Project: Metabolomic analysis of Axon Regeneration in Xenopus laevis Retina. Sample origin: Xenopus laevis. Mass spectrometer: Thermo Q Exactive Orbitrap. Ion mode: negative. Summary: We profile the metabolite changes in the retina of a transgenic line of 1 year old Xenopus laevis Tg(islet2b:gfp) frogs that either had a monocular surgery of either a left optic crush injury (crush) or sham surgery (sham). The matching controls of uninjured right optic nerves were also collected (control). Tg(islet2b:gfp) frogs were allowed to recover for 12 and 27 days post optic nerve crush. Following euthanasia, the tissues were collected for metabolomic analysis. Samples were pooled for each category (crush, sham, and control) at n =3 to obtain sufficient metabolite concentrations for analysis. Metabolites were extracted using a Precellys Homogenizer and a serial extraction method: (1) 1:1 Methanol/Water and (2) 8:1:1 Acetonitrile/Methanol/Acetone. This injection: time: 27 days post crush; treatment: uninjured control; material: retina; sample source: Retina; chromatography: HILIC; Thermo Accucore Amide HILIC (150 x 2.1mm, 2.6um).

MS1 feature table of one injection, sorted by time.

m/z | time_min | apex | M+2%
197.812 | 4.13 | 6.1e4 | -
126.880 | 4.13 | 4.8e4 | -
181.899 | 4.13 | 4.7e4 | -
208.826 | 4.13 | 4.4e4 | -
157.862 | 4.13 | 4.3e4 | -
173.094 | 4.13 | 3.9e4 | -
179.841 | 4.13 | 3.8e4 | -
177.844 | 4.13 | 3.4e4 | -
143.864 | 4.13 | 3.1e4 | -
248.887 | 4.13 | 3.0e4 | -
159.859 | 4.13 | 2.8e4 | -
194.915 | 4.13 | 2.7e4 | -
325.833 | 4.13 | 2.1e4 | -
135.912 | 4.13 | 1.9e4 | -
172.112 | 4.13 | 1.8e4 | -
87.710 | 4.13 | 1.8e4 | -
335.862 | 4.13 | 1.7e4 | -
87.714 | 4.13 | 1.6e4 | -
234.761 | 4.13 | 1.5e4 | -
315.805 | 4.13 | 1.4e4 | -
207.918 | 4.13 | 1.4e4 | -
309.102 | 4.13 | 1.2e4 | -
167.836 | 4.15 | 1.5e4 | -
171.831 | 4.15 | 8.3e3 | -
91.012 | 4.18 | 1.0e4 | -
159.993 | 4.20 | 7.9e3 | -
145.941 | 4.23 | 3.6e4 | -
126.880 | 4.23 | 3.1e4 | -
192.928 | 4.23 | 2.2e4 | -
139.896 | 4.23 | 9.3e3 | -
87.716 | 4.23 | 8.6e3 | -
100.904 | 4.23 | 7.8e3 | -
190.997 | 4.23 | 6.4e3 | -
287.084 | 4.25 | 1.1e5 | -
255.822 | 4.25 | 8.7e4 | -
159.869 | 4.25 | 7.9e4 | -
135.970 | 4.25 | 7.1e4 | -
309.959 | 4.25 | 6.1e4 | -
176.817 | 4.25 | 6.1e4 | -
185.865 | 4.25 | 4.3e4 | -
201.122 | 4.25 | 4.0e4 | -
181.899 | 4.25 | 2.9e4 | -
159.844 | 4.25 | 2.7e4 | -
208.826 | 4.25 | 2.7e4 | -
128.877 | 4.25 | 2.6e4 | -
161.875 | 4.25 | 2.2e4 | -
204.791 | 4.25 | 1.5e4 | -
87.714 | 4.25 | 1.5e4 | -
300.031 | 4.25 | 1.3e4 | -
339.200 | 4.25 | 1.2e4 | -
144.991 | 4.27 | 8.2e4 | -
235.926 | 4.27 | 7.2e4 | -
178.977 | 4.27 | 4.9e4 | -
249.942 | 4.27 | 3.0e4 | -
362.970 | 4.27 | 1.9e4 | -
167.836 | 4.27 | 1.8e4 | -
298.943 | 4.27 | 1.7e4 | -
213.982 | 4.27 | 1.6e4 | -
789.420 | 4.27 | 1.6e4 | -
180.989 | 4.27 | 1.5e4 | -
259.001 | 4.27 | 1.4e4 | -
518.075 | 4.27 | 1.4e4 | -
422.230 | 4.27 | 1.2e4 | -
245.989 | 4.27 | 1.0e4 | -
303.913 | 4.27 | 9.9e3 | -
152.925 | 4.27 | 8.4e3 | -
233.931 | 4.27 | 8.3e3 | -
307.961 | 4.34 | 1.3e5 | 40
172.867 | 4.34 | 1.0e5 | -
172.091 | 4.34 | 8.3e4 | -
158.978 | 4.34 | 8.0e4 | -
102.956 | 4.34 | 7.9e4 | -
232.109 | 4.34 | 5.9e4 | -
260.141 | 4.34 | 4.8e4 | -
270.066 | 4.34 | 4.5e4 | -
246.125 | 4.34 | 4.4e4 | -
336.078 | 4.34 | 4.1e4 | -
248.961 | 4.34 | 3.9e4 | -
181.899 | 4.34 | 3.8e4 | -
182.896 | 4.34 | 3.8e4 | -
391.189 | 4.34 | 3.7e4 | -
132.869 | 4.34 | 3.4e4 | -
219.090 | 4.34 | 3.1e4 | -
345.184 | 4.34 | 2.9e4 | -
96.959 | 4.34 | 2.9e4 | -
104.953 | 4.34 | 2.9e4 | -
203.844 | 4.34 | 2.4e4 | -
172.065 | 4.34 | 2.2e4 | -
203.947 | 4.34 | 2.2e4 | -
172.079 | 4.34 | 2.2e4 | -
248.887 | 4.34 | 2.1e4 | -
238.093 | 4.34 | 2.1e4 | -
231.071 | 4.34 | 2.0e4 | -
130.956 | 4.34 | 2.0e4 | -
188.933 | 4.34 | 1.9e4 | -
182.022 | 4.34 | 1.6e4 | -
247.890 | 4.34 | 1.6e4 | -
218.817 | 4.34 | 1.4e4 | -
173.867 | 4.34 | 1.4e4 | -
423.208 | 4.34 | 1.2e4 | -
208.934 | 4.34 | 1.2e4 | -
89.023 | 4.34 | 1.1e4 | -
75.007 | 4.34 | 1.0e4 | -
87.713 | 4.34 | 8.4e3 | -
115.003 | 4.34 | 6.5e3 | -
255.822 | 4.36 | 1.4e5 | -
209.834 | 4.36 | 1.4e5 | -
125.899 | 4.36 | 1.3e5 | 28
221.852 | 4.36 | 1.3e5 | -
180.899 | 4.36 | 1.3e5 | -
159.844 | 4.36 | 1.2e5 | -
172.092 | 4.36 | 1.2e5 | -
159.869 | 4.36 | 1.2e5 | -
174.955 | 4.36 | 1.1e5 | -
179.902 | 4.36 | 1.1e5 | -
172.084 | 4.36 | 1.0e5 | -
191.855 | 4.36 | 9.3e4 | -
125.898 | 4.36 | 8.9e4 | 42
169.873 | 4.36 | 8.2e4 | -
135.970 | 4.36 | 7.8e4 | -
178.815 | 4.36 | 7.0e4 | -
148.007 | 4.36 | 6.9e4 | -
224.803 | 4.36 | 6.5e4 | -
441.682 | 4.36 | 6.3e4 | -
185.865 | 4.36 | 6.3e4 | -
439.685 | 4.36 | 5.7e4 | -
259.817 | 4.36 | 5.6e4 | -
177.844 | 4.36 | 5.5e4 | -
222.080 | 4.36 | 5.4e4 | -
132.870 | 4.36 | 5.4e4 | -
171.870 | 4.36 | 5.2e4 | -
176.817 | 4.36 | 5.2e4 | -
250.112 | 4.36 | 5.2e4 | -
236.096 | 4.36 | 4.8e4 | -
298.097 | 4.36 | 4.7e4 | -
159.878 | 4.36 | 4.6e4 | -
223.849 | 4.36 | 4.2e4 | -
179.841 | 4.36 | 4.1e4 | -
443.679 | 4.36 | 4.0e4 | -
157.862 | 4.36 | 3.9e4 | -
284.081 | 4.36 | 3.7e4 | -
213.803 | 4.36 | 3.6e4 | -
126.880 | 4.36 | 3.5e4 | -
241.758 | 4.36 | 3.5e4 | -
211.806 | 4.36 | 3.3e4 | -
208.827 | 4.36 | 3.3e4 | -
172.093 | 4.36 | 3.2e4 | -
437.688 | 4.36 | 3.1e4 | -
227.794 | 4.36 | 3.1e4 | -
118.930 | 4.36 | 3.0e4 | -
328.128 | 4.36 | 2.9e4 | -
162.902 | 4.36 | 2.7e4 | -
172.082 | 4.36 | 2.7e4 | -
135.912 | 4.36 | 2.6e4 | -
125.872 | 4.36 | 2.6e4 | -
239.760 | 4.36 | 2.6e4 | -
209.061 | 4.36 | 2.6e4 | -
293.090 | 4.36 | 2.6e4 | -
192.929 | 4.36 | 2.6e4 | -
300.097 | 4.36 | 2.5e4 | -
121.003 | 4.36 | 2.3e4 | -
214.880 | 4.36 | 2.3e4 | -
210.824 | 4.36 | 2.3e4 | -
88.003 | 4.36 | 2.2e4 | -
243.755 | 4.36 | 2.1e4 | -
148.949 | 4.36 | 2.1e4 | -
224.077 | 4.36 | 2.0e4 | -
316.948 | 4.36 | 1.9e4 | -
257.919 | 4.36 | 1.9e4 | -
314.113 | 4.36 | 1.9e4 | -
249.100 | 4.36 | 1.9e4 | -
321.103 | 4.36 | 1.7e4 | -
220.814 | 4.36 | 1.7e4 | -
287.078 | 4.36 | 1.7e4 | -
178.880 | 4.36 | 1.6e4 | -
277.131 | 4.36 | 1.6e4 | -
117.018 | 4.36 | 1.6e4 | -
263.115 | 4.36 | 1.6e4 | -
131.989 | 4.36 | 1.6e4 | -
237.862 | 4.36 | 1.5e4 | -
172.081 | 4.36 | 1.5e4 | -
222.830 | 4.36 | 1.5e4 | -
192.051 | 4.36 | 1.5e4 | -
257.047 | 4.36 | 1.4e4 | -
140.985 | 4.36 | 1.4e4 | -
252.109 | 4.36 | 1.4e4 | -
413.651 | 4.36 | 1.4e4 | -
300.032 | 4.36 | 1.3e4 | -
129.975 | 4.36 | 1.3e4 | -
452.680 | 4.36 | 1.2e4 | -
215.800 | 4.36 | 1.2e4 | -
242.944 | 4.36 | 1.1e4 | -
471.710 | 4.36 | 1.1e4 | -
168.875 | 4.36 | 1.1e4 | -
789.448 | 4.36 | 1.1e4 | -
117.020 | 4.36 | 1.1e4 | -
191.000 | 4.36 | 1.0e4 | -
302.029 | 4.36 | 9.7e3 | -
335.999 | 4.36 | 8.7e3 | -
87.715 | 4.36 | 8.3e3 | -
87.717 | 4.37 | 1.4e4 | -
87.714 | 4.37 | 8.6e3 | -
181.860 | 4.37 | 6.9e3 | -
186.103 | 4.43 | 1.0e5 | -
91.001 | 4.44 | 5.4e4 | -
142.896 | 4.44 | 1.6e4 | -
91.012 | 4.44 | 1.6e4 | -
135.970 | 4.44 | 1.5e4 | -
105.959 | 4.44 | 1.4e4 | -
422.230 | 4.44 | 7.1e3 | -
105.018 | 4.46 | 7.2e4 | -
167.836 | 4.46 | 6.9e3 | -
179.841 | 4.48 | 1.3e4 | -
90.994 | 4.48 | 1.3e4 | -
132.870 | 4.48 | 1.2e4 | -
285.909 | 4.48 | 7.2e3 | -
386.075 | 4.50 | 9.0e4 | -
249.942 | 4.50 | 2.3e4 | -
328.128 | 4.50 | 1.9e4 | -
352.073 | 4.50 | 1.2e4 | -
436.072 | 4.50 | 1.0e4 | -
231.818 | 4.50 | 9.9e3 | -
486.068 | 4.50 | 7.5e3 | -
164.899 | 4.50 | 7.4e3 | -
287.078 | 4.50 | 7.1e3 | -
87.710 | 4.50 | 6.5e3 | -
84.950 | 4.51 | 1.4e5 | -
172.867 | 4.51 | 1.2e5 | -
173.084 | 4.51 | 1.1e5 | -
125.899 | 4.51 | 1.1e5 | -
105.018 | 4.51 | 8.8e4 | -
225.796 | 4.51 | 8.7e4 | -
159.844 | 4.51 | 8.5e4 | -
197.803 | 4.51 | 7.3e4 | -
125.898 | 4.51 | 7.0e4 | -
128.959 | 4.51 | 7.0e4 | -
180.973 | 4.51 | 6.8e4 | -
223.849 | 4.51 | 6.1e4 | -
177.844 | 4.51 | 5.8e4 | -
165.836 | 4.51 | 5.2e4 | -
191.855 | 4.51 | 4.8e4 | -
182.896 | 4.51 | 4.4e4 | -
135.970 | 4.51 | 4.1e4 | -
181.899 | 4.51 | 3.6e4 | -
248.961 | 4.51 | 3.6e4 | -
156.056 | 4.51 | 3.5e4 | -
159.869 | 4.51 | 3.4e4 | -
204.944 | 4.51 | 3.3e4 | -
126.880 | 4.51 | 3.3e4 | -
163.846 | 4.51 | 3.3e4 | -
157.862 | 4.51 | 3.1e4 | -
203.844 | 4.51 | 3.0e4 | -
411.653 | 4.51 | 3.0e4 | -
128.877 | 4.51 | 2.6e4 | -
159.878 | 4.51 | 2.5e4 | -
159.859 | 4.51 | 2.4e4 | -
211.831 | 4.51 | 2.0e4 | -
243.755 | 4.51 | 2.0e4 | -
219.091 | 4.51 | 1.9e4 | -
213.803 | 4.51 | 1.9e4 | -
265.851 | 4.51 | 1.8e4 | -
316.948 | 4.51 | 1.8e4 | -
90.993 | 4.51 | 1.6e4 | -
188.933 | 4.51 | 1.5e4 | -
174.864 | 4.51 | 1.5e4 | -
208.826 | 4.51 | 1.5e4 | -
161.875 | 4.51 | 1.4e4 | -
181.838 | 4.51 | 1.4e4 | -
125.872 | 4.51 | 1.4e4 | -
164.831 | 4.51 | 1.4e4 | -
293.090 | 4.51 | 1.3e4 | -
240.855 | 4.51 | 1.3e4 | -
231.071 | 4.51 | 1.2e4 | -
183.848 | 4.51 | 1.2e4 | -
186.883 | 4.51 | 1.1e4 | -
143.864 | 4.51 | 1.0e4 | -
87.713 | 4.51 | 1.0e4 | -
89.023 | 4.51 | 9.9e3 | -
315.805 | 4.51 | 9.4e3 | -
208.059 | 4.51 | 9.0e3 | -
182.899 | 4.51 | 8.9e3 | -
90.987 | 4.51 | 8.7e3 | -
272.063 | 4.51 | 8.4e3 | -
236.081 | 4.51 | 8.4e3 | -
191.928 | 4.51 | 8.3e3 | -
309.067 | 4.51 | 8.3e3 | -
144.977 | 4.51 | 7.0e3 | -
172.064 | 4.51 | 6.7e3 | -
158.990 | 4.55 | 1.3e5 | -
225.897 | 4.55 | 1.5e4 | -
197.814 | 4.55 | 1.3e4 | -
233.931 | 4.55 | 6.1e3 | -
132.870 | 4.57 | 1.9e4 | -
224.803 | 4.57 | 1.6e4 | -
166.924 | 4.57 | 6.7e3 | -
189.931 | 4.58 | 8.3e4 | -
180.899 | 4.60 | 1.3e5 | -
189.858 | 4.60 | 1.0e5 | -
180.972 | 4.60 | 3.0e4 | -
383.157 | 4.60 | 2.8e4 | -
382.164 | 4.60 | 1.9e4 | -
238.858 | 4.60 | 1.1e4 | -
208.837 | 4.60 | 1.1e4 | -
208.840 | 4.60 | 8.0e3 | -
169.833 | 4.60 | 7.8e3 | -
165.843 | 4.60 | 7.1e3 | -
443.679 | 4.64 | 1.2e5 | -
259.816 | 4.64 | 9.7e4 | -
173.084 | 4.64 | 7.9e4 | -
467.716 | 4.64 | 5.1e4 | -
471.710 | 4.64 | 4.3e4 | -
250.112 | 4.64 | 4.1e4 | -
179.841 | 4.64 | 3.9e4 | -
156.056 | 4.64 | 3.3e4 | -
127.896 | 4.64 | 3.1e4 | -
465.719 | 4.64 | 2.4e4 | -
159.869 | 4.64 | 2.3e4 | -
258.819 | 4.64 | 2.1e4 | -
164.927 | 4.64 | 1.7e4 | -
104.953 | 4.64 | 1.5e4 | -
261.813 | 4.64 | 1.2e4 | -
108.901 | 4.64 | 1.1e4 | -
195.737 | 4.64 | 9.1e3 | -
168.875 | 4.64 | 9.1e3 | -
127.869 | 4.64 | 6.8e3 | -
223.849 | 4.65 | 5.7e4 | -
102.956 | 4.65 | 4.3e4 | -
171.870 | 4.65 | 4.0e4 | -
203.844 | 4.65 | 3.7e4 | -
199.800 | 4.65 | 3.3e4 | -
92.927 | 4.65 | 3.3e4 | -
137.008 | 4.65 | 3.2e4 | -
163.846 | 4.65 | 2.5e4 | -
199.801 | 4.65 | 2.5e4 | -
94.924 | 4.65 | 2.4e4 | -
248.960 | 4.65 | 2.3e4 | -
265.851 | 4.65 | 2.0e4 | -
208.934 | 4.65 | 1.7e4 | -
197.778 | 4.65 | 1.1e4 | -
197.836 | 4.65 | 8.8e3 | -
195.781 | 4.65 | 7.8e3 | -
126.979 | 4.65 | 7.1e3 | -
144.976 | 4.65 | 6.7e3 | -
233.816 | 4.65 | 6.3e3 | -
118.000 | 4.65 | 6.1e3 | -
172.091 | 4.69 | 3.2e4 | -
172.094 | 4.69 | 1.0e4 | -
87.716 | 4.69 | 9.1e3 | -
208.069 | 4.69 | 8.4e3 | -
218.963 | 4.69 | 7.1e3 | -
159.844 | 4.71 | 1.0e5 | -
180.899 | 4.71 | 9.7e4 | -
197.803 | 4.71 | 8.0e4 | -
197.812 | 4.71 | 6.9e4 | -
469.713 | 4.71 | 6.7e4 | -
195.806 | 4.71 | 5.6e4 | -
195.816 | 4.71 | 5.1e4 | -
179.841 | 4.71 | 3.2e4 | -
157.872 | 4.71 | 3.0e4 | -
195.805 | 4.71 | 2.3e4 | -
105.959 | 4.71 | 2.1e4 | -
452.680 | 4.71 | 2.1e4 | -
197.815 | 4.71 | 1.8e4 | -
197.837 | 4.71 | 1.4e4 | -
456.674 | 4.71 | 1.4e4 | -
450.683 | 4.71 | 1.1e4 | -
435.692 | 4.71 | 1.0e4 | -
173.867 | 4.71 | 9.5e3 | -
195.795 | 4.71 | 8.1e3 | -
131.035 | 4.71 | 7.9e3 | -
162.840 | 4.72 | 4.7e4 | -
126.935 | 4.72 | 2.4e4 | -
107.993 | 4.72 | 2.4e4 | -
87.714 | 4.72 | 8.0e3 | -
87.715 | 4.72 | 7.3e3 | -
102.956 | 4.79 | 2.8e4 | -
159.844 | 4.81 | 1.4e5 | -
186.103 | 4.81 | 1.4e5 | -
180.899 | 4.81 | 1.2e5 | -
469.713 | 4.81 | 1.1e5 | -
125.899 | 4.81 | 1.0e5 | 36
172.867 | 4.81 | 1.0e5 | -
138.859 | 4.81 | 8.7e4 | -
467.716 | 4.81 | 8.5e4 | -
173.084 | 4.81 | 8.5e4 | -
471.710 | 4.81 | 7.4e4 | -
187.861 | 4.81 | 7.4e4 | -
445.676 | 4.81 | 7.3e4 | -
223.849 | 4.81 | 7.1e4 | -
105.018 | 4.81 | 7.1e4 | -
125.898 | 4.81 | 7.0e4 | 54
177.844 | 4.81 | 7.0e4 | -
169.873 | 4.81 | 6.4e4 | -
409.656 | 4.81 | 6.2e4 | -
84.950 | 4.81 | 6.2e4 | -
221.800 | 4.81 | 6.1e4 | -
223.798 | 4.81 | 5.0e4 | -
417.644 | 4.81 | 4.8e4 | -
161.849 | 4.81 | 4.8e4 | -
189.858 | 4.81 | 4.7e4 | -
